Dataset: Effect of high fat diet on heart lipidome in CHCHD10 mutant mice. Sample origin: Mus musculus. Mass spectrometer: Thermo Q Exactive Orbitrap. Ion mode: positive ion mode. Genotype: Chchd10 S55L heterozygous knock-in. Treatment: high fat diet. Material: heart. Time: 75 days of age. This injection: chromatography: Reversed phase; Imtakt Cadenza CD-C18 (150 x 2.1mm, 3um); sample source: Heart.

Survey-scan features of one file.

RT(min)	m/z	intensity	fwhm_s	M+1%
0.09	318.7930	5.4e5	7	-
0.09	287.8893	5.1e5	7	-
0.09	420.8973	4.1e5	7	-
0.09	359.8193	2.1e5	7	-
0.15	836.5435	2.8e5	7	-
1.79	630.0698	7.1e5	6	19
1.79	689.0639	6.5e5	6	19
1.79	705.0290	3.3e5	6	22
1.79	646.0348	2.3e5	5	-
1.79	652.0519	2.1e5	5	26
1.79	711.0461	1.9e5	6	15
1.81	667.0816	2.7e6	8	20
1.81	608.0877	9.9e5	7	23
1.81	1054.3411	4.3e5	5	-
1.81	892.2879	3.6e5	4	-
1.81	582.0601	2.9e5	7	-
1.81	405.0086	2.8e5	7	-
1.83	560.0780	1.4e6	7	18
1.83	588.1091	8.7e5	8	18
1.83	786.1624	8.4e5	7	38
1.83	664.1149	7.6e5	6	32
1.83	542.0672	3.0e5	6	-
1.83	428.0269	2.9e5	7	-
1.83	730.1649	2.3e5	7	-
1.83	576.0725	2.3e5	6	-
1.83	889.4841	1.9e5	5	-
1.85	696.1156	3.3e6	5	-
1.85	489.1134	1.3e6	8	15
1.85	301.1515	1.2e6	6	-
1.85	364.0642	1.0e6	7	-
1.85	343.2332	8.5e5	5	-
1.85	276.1910	7.5e5	6	-
1.85	487.1154	6.6e5	7	14
1.85	338.0297	5.8e5	6	-
1.85	613.1579	5.3e5	7	19
1.85	807.4345	2.9e5	5	-
1.85	689.2091	2.1e5	5	-
1.85	734.0646	2.0e5	5	-
1.87	399.1436	3.6e6	5	-
1.87	369.2487	2.2e6	7	20
1.87	305.0464	4.6e5	5	-
1.87	543.1308	4.1e5	9	-
1.87	282.1189	3.0e5	6	-
1.87	484.2755	2.7e5	6	-
1.87	325.0423	2.3e5	5	-
1.87	522.2016	1.9e5	6	-
1.88	357.2123	4.3e6	7	20
1.88	537.1939	1.1e6	5	-
1.88	369.2124	8.1e5	6	23
1.88	268.1623	4.5e5	6	-
1.88	409.2703	3.8e5	11	-
1.88	527.1569	2.9e5	8	-
1.90	371.0354	3.0e6	11	11
1.90	553.1676	1.2e6	5	-
1.90	284.1364	9.7e5	5	-
1.90	393.0171	7.8e5	7	-
1.90	392.0331	4.3e5	8	-
1.90	430.9733	3.3e5	6	-
1.90	446.9470	3.2e5	5	-
1.90	265.1109	2.9e5	9	-
1.90	386.0459	2.3e5	7	-
1.90	263.1311	2.1e5	15	-
1.92	433.1425	3.6e6	5	-
1.92	449.1162	3.1e6	5	14
1.92	387.0092	2.8e6	12	-
1.92	370.0514	1.7e6	9	10
1.92	408.9912	1.5e6	7	13
1.92	386.0252	1.5e6	9	13
1.92	424.9649	8.8e5	7	-
1.92	286.1044	7.9e5	6	-
1.92	368.0281	7.7e5	7	-
1.92	408.0072	7.5e5	7	-
1.92	359.1026	7.2e5	12	-
1.92	274.8725	5.6e5	6	-
1.92	258.8988	5.3e5	5	-
1.92	423.9810	4.9e5	9	-
1.92	379.1555	4.6e5	5	-
1.92	352.0542	4.4e5	6	-
1.92	464.1160	3.7e5	5	-
1.92	390.0099	3.6e5	5	-
1.92	264.8439	3.6e5	5	-
1.92	323.2170	2.6e5	5	-
1.92	332.1630	2.5e5	6	-
1.92	270.1305	2.4e5	5	-
1.92	423.0951	2.3e5	9	-
1.92	275.9752	2.1e5	6	-
1.92	445.9630	2.0e5	5	-
1.92	389.0073	1.9e5	9	88
1.94	267.1099	1.5e6	8	-
1.94	346.0462	1.4e6	9	12
1.94	330.0721	1.4e6	12	-
1.94	443.0617	1.3e6	5	-
1.94	459.0357	9.4e5	5	-
1.94	323.0834	8.6e5	6	-
1.94	307.1091	7.9e5	5	-
1.94	401.1132	7.9e5	10	-
1.94	438.1786	7.4e5	3	-
1.94	411.1605	5.7e5	6	-
1.94	427.0878	5.1e5	5	-
1.94	542.2297	5.1e5	3	-
1.94	337.9076	4.8e5	5	-
1.94	365.2275	4.7e5	6	-
1.94	392.9494	4.6e5	6	-
1.94	345.0652	4.4e5	5	-
1.94	384.0020	4.0e5	7	-
1.94	321.9339	3.6e5	6	-
1.94	357.1736	3.5e5	5	-
1.94	327.8789	3.4e5	3	-
1.94	251.1359	3.3e5	5	-
1.94	307.2220	3.1e5	5	-
1.94	343.8528	3.1e5	5	-
1.94	365.1045	2.7e5	6	-
1.94	571.9617	2.3e5	5	-
1.94	323.0363	1.9e5	5	-
1.96	348.9294	4.0e6	6	-
1.96	332.9554	2.7e6	6	-
1.96	285.1274	2.6e6	8	8
1.96	317.0285	1.9e6	6	-
1.96	495.9258	1.7e6	6	-
1.96	448.0976	1.2e6	6	-
1.96	416.1966	9.9e5	7	-
1.96	301.0545	9.6e5	6	-
1.96	354.9841	9.1e5	6	-
1.96	333.0023	8.4e5	6	-
1.96	332.2535	8.3e5	7	-
1.96	350.9263	8.0e5	6	-
1.96	432.1238	8.0e5	5	-
1.96	479.9521	7.8e5	6	-
1.96	339.0105	7.3e5	5	-
1.96	432.1706	7.1e5	7	-
1.96	464.0249	6.9e5	6	-
1.96	406.8880	6.8e5	5	-
1.96	422.8617	6.1e5	5	-
1.96	316.9817	6.0e5	6	-
1.96	534.0060	6.0e5	7	-
1.96	527.8738	5.5e5	5	-
1.96	369.9839	5.4e5	6	-
1.96	479.9990	5.3e5	5	-
1.96	269.9204	5.0e5	7	-
1.96	285.8943	4.9e5	6	-
1.96	497.9229	4.9e5	3	-
1.96	408.9235	4.8e5	5	-
1.96	334.9522	4.4e5	5	-
1.96	518.0324	4.3e5	6	-
1.96	354.0099	4.0e5	5	-
1.96	390.9137	4.0e5	5	-
1.96	259.8917	3.9e5	5	-
1.96	642.9217	3.5e5	6	-
1.96	493.0424	3.4e5	6	-
1.96	408.8846	3.3e5	6	-
1.96	275.8656	3.3e5	5	-
1.96	353.8815	3.2e5	6	-
1.96	370.9581	3.2e5	6	-
1.96	271.1369	3.1e5	5	-
1.96	533.0220	3.1e5	7	-
1.96	439.0692	3.0e5	7	-
1.96	253.9465	3.0e5	6	-
1.96	354.9942	2.9e5	8	-
1.96	279.1098	2.9e5	7	-
1.96	385.9578	2.7e5	3	-
1.96	604.9667	2.7e5	7	-
1.96	579.1669	2.7e5	5	-
1.96	397.0585	2.6e5	6	-
1.96	412.9428	2.6e5	5	-
1.96	432.2690	2.5e5	6	-
1.96	402.0198	2.5e5	9	-
1.96	555.9876	2.4e5	5	-
1.96	438.8357	2.2e5	5	-
1.96	321.8918	2.2e5	6	-
1.96	432.8908	2.2e5	3	-
1.96	710.2362	2.1e5	5	-
1.96	571.8554	2.0e5	6	-
1.96	547.2662	1.9e5	5	-
1.98	364.9033	2.2e6	6	-
1.98	398.0322	1.6e6	6	-
1.98	435.9880	1.5e6	6	-
1.98	511.9001	1.5e6	5	-
1.98	262.1642	1.4e6	10	-
1.98	389.1785	1.4e6	7	13
1.98	451.9620	1.1e6	5	-
1.98	414.0060	1.1e6	6	-
1.98	473.9440	8.8e5	6	-
1.98	523.0471	7.7e5	6	-
1.98	457.9700	7.7e5	6	-
1.98	310.9736	7.5e5	7	-
1.98	366.9008	7.3e5	6	-
1.98	442.0428	7.0e5	6	-
1.98	420.0139	6.7e5	6	-
1.98	321.2012	6.4e5	8	-
1.98	620.9401	5.8e5	5	-
1.98	294.9998	5.5e5	6	-
1.98	329.0250	5.3e5	7	-
1.98	301.1013	5.2e5	7	-
1.98	658.8956	4.9e5	6	-
1.98	513.8971	4.9e5	5	-
1.98	474.0680	4.6e5	8	-
1.98	388.0126	4.5e5	8	-
1.98	512.0238	4.5e5	8	-
1.98	561.0023	4.5e5	6	-
1.98	496.0500	4.1e5	9	-
